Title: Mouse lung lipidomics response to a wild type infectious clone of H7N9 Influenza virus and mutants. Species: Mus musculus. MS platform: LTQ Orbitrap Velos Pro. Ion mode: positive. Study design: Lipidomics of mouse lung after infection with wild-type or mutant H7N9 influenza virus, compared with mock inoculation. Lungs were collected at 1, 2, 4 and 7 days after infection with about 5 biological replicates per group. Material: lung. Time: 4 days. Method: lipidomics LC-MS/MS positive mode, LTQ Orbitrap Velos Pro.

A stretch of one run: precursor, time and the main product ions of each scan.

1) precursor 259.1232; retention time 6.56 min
(227.1856 1000); (203.1362 456); (241.1222 339); (242.1081 335); (199.1303 260); (213.1145 171); (217.1058 162); (229.0724 144); (215.1628 142); (229.9980 139); (217.9859 119); (133.0043 93); (226.1278 92); (243.0710 89)

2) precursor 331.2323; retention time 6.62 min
(185.0953 1000); (199.1117 201); (256.2102 123); (187.1121 92); (271.1361 30); (252.9953 29); (313.2076 27); (254.9608 24)

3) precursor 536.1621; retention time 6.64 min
(299.0602 1000); (281.0497 782); (149.0441 583); (415.0345 456); (344.9745 247); (359.0268 149); (167.0544 128); (221.0829 121); (341.0161 106); (223.0620 104); (326.9641 68); (239.0932 54); (147.0645 43); (355.0675 34)

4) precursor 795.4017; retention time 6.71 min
(331.2204 1000); (187.1298 111); (185.0617 107); (663.4818 57); (763.5526 44); (610.7189 39); (654.9589 37); (332.1293 37); (777.6143 35); (256.0781 35)

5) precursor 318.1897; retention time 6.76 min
(301.2400 1000); (300.1956 203); (273.1971 171); (113.0636 165); (258.0240 80); (157.0938 61); (255.1934 57); (213.2172 39); (241.9182 35); (187.0840 34); (302.1682 31); (199.1786 28); (286.2187 27); (274.0686 24)

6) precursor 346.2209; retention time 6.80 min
(301.1850 1000); (113.0791 536); (329.1860 454); (283.1938 290); (241.2495 66); (318.3306 54); (299.9378 46); (314.2846 42); (272.1922 42); (183.1811 39); (322.2067 35); (226.2184 32); (216.1248 31); (265.1255 31)

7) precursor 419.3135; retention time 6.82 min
(275.0202 1000); (127.0295 707); (293.1316 449); (401.1922 281); (356.2582 137); (401.9480 133); (148.9133 110); (265.1655 94); (374.2977 77); (359.2162 66); (384.3371 53); (383.0988 44); (371.7832 44); (194.9276 39)

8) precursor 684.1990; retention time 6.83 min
(359.0263 1000); (341.0157 613); (355.0674 599); (221.0826 427); (429.0859 336); (149.0438 316); (225.0412 294); (285.0078 227); (299.0599 202); (239.0932 179); (281.0485 111); (400.9799 104); (167.0548 73); (474.9972 65)

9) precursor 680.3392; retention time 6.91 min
(548.2873 1000); (216.1162 491); (187.0649 201); (549.3170 156); (648.3896 149); (662.5844 121); (495.5238 84); (217.1812 42); (620.7060 22); (617.4549 21); (644.3995 20)

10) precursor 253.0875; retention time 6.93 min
(235.1256 1000); (211.0496 325); (194.9581 318); (217.1879 310); (207.2335 161); (197.1262 122); (59.0830 119); (175.1028 72); (235.9759 70); (225.1676 62); (193.0169 59); (220.9829 48); (125.0965 37); (177.0352 37)

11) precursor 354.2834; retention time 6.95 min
(103.0578 1000); (175.0940 702); (337.2297 355); (336.2493 123); (309.3088 54); (267.1178 21)

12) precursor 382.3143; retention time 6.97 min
(103.0734 1000); (175.0567 670); (337.3186 664); (364.2647 652); (365.3542 298); (322.2760 124); (347.3302 114); (319.2867 91); (222.1185 82); (327.2415 74); (346.1935 65); (340.2384 58); (284.3192 53); (338.1098 45)

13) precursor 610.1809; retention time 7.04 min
(355.0679 1000); (285.0081 385); (221.0830 292); (299.0601 203); (149.0440 176); (281.0496 158); (239.0934 143); (400.9824 118); (418.9930 89); (415.0353 79); (344.9756 68); (266.9975 55); (167.0543 51); (225.0419 34)

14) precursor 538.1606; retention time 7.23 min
(301.0573 1000); (149.0441 882); (299.0603 800); (417.0327 781); (283.0468 720); (281.0499 549); (300.0611 312); (346.9725 271); (282.0503 270); (151.0406 218); (167.0543 195); (361.0263 175); (221.0829 166); (343.0135 148)

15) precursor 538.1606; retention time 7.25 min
(521.1913 1000); (505.1213 332); (520.5040 230); (283.0889 123); (281.0994 70); (465.2390 54); (282.0514 45); (493.2781 32); (480.2403 32); (504.4778 30); (519.4437 22)

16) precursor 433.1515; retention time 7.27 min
(377.0990 1000); (320.9929 418); (279.0938 311); (335.1779 303); (244.9328 112); (223.0637 101); (215.0790 97); (387.2906 89); (388.2465 89); (322.9242 65); (415.3194 49); (271.1976 42); (416.2687 29); (159.0561 27)

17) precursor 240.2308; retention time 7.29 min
(195.0510 1000); (222.1647 976); (223.1013 410); (198.9121 408); (181.1250 235); (198.2388 109); (212.1021 99); (134.1478 89); (196.0599 81); (128.1355 54); (179.1283 49); (176.1297 46); (204.1711 38); (183.0864 37)

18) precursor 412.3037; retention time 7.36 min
(191.1120 1000); (367.3224 648); (395.3389 445); (145.0068 411); (394.3333 380); (233.1979 327); (209.1624 324); (353.2222 320); (215.1750 316); (135.0392 284); (251.2589 224); (85.1125 169); (335.3021 142); (349.2164 140)

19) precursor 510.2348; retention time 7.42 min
(433.1515 1000); (387.1912 753); (465.1774 747); (331.1288 478); (377.0893 210); (409.1155 167); (369.1805 87); (184.0722 50); (104.1065 21)

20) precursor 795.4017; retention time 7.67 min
(331.2283 1000); (609.3763 268); (185.1208 130); (409.1845 123); (187.0536 81); (663.4965 74); (777.3663 39); (610.4611 36); (332.2456 31); (778.2769 31); (199.1315 27); (763.4492 23); (465.3462 21)

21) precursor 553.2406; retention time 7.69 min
(495.2307 1000); (535.3976 164); (508.1782 86); (461.2755 83); (455.3618 49); (497.2967 45); (490.2157 33); (478.9224 32); (521.3613 28); (357.3106 26); (466.3940 24); (224.2016 24); (484.4164 22); (465.4520 21)

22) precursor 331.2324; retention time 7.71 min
(185.0687 1000); (199.1082 211); (275.1038 153); (256.1504 134); (174.9659 104); (187.0941 87); (313.2010 72); (252.9415 64); (231.0598 63); (185.8466 36); (271.2089 32); (254.9449 28)

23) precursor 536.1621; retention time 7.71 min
(299.0602 1000); (281.0497 795); (149.0440 570); (415.0343 471); (344.9744 237); (359.0268 143); (221.0829 138); (167.0545 120); (223.0623 108); (341.0158 98); (326.9631 69); (239.0933 62); (184.0723 53); (147.0649 38)

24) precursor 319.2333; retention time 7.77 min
(187.1429 1000); (116.0700 211); (319.2322 147)

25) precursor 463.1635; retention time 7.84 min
(407.0997 1000); (275.0063 768); (351.0372 756); (463.1626 193); (147.1160 162); (177.0297 65); (239.0455 51); (165.0294 41); (163.0139 24); (227.0462 22)

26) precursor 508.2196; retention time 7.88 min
(463.1937 1000); (122.0522 380); (490.3681 306); (421.3266 175); (445.1891 169); (491.2708 124); (462.4577 85); (489.6791 73); (499.4606 58); (452.1421 46); (365.3226 44); (422.8619 39); (404.3356 39); (461.4782 39)

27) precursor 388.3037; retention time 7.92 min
(388.3048 1000); (333.1215 626); (330.2312 422); (329.1783 396); (312.1584 302); (144.9571 280); (311.2773 241); (332.1429 217); (85.0629 151); (145.9856 100); (209.1354 94); (371.2853 90); (331.2099 71); (228.1697 66)

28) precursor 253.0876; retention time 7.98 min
(235.1184 1000); (210.9663 409); (217.1248 365); (195.0591 199); (207.1063 177); (193.1286 104); (197.1894 90); (151.1618 78); (175.0768 75); (111.1120 71); (169.1299 66); (123.1106 65); (147.1039 57); (137.1154 51)

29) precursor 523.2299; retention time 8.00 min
(505.3430 1000); (465.2518 593); (504.3829 478); (506.3170 213); (447.2113 208); (478.2989 200); (463.0645 194); (435.4997 94); (459.5512 85); (184.1208 84); (491.4454 79); (486.6641 75); (460.2868 73); (488.2124 70)

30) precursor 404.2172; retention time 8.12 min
(359.3425 1000); (341.2017 831); (387.3398 578); (386.4446 556); (369.3129 247); (325.2766 219); (169.1248 199); (323.3105 184); (157.1216 178); (330.2705 163); (111.1073 159); (345.1622 146); (199.1259 130); (113.1240 116)
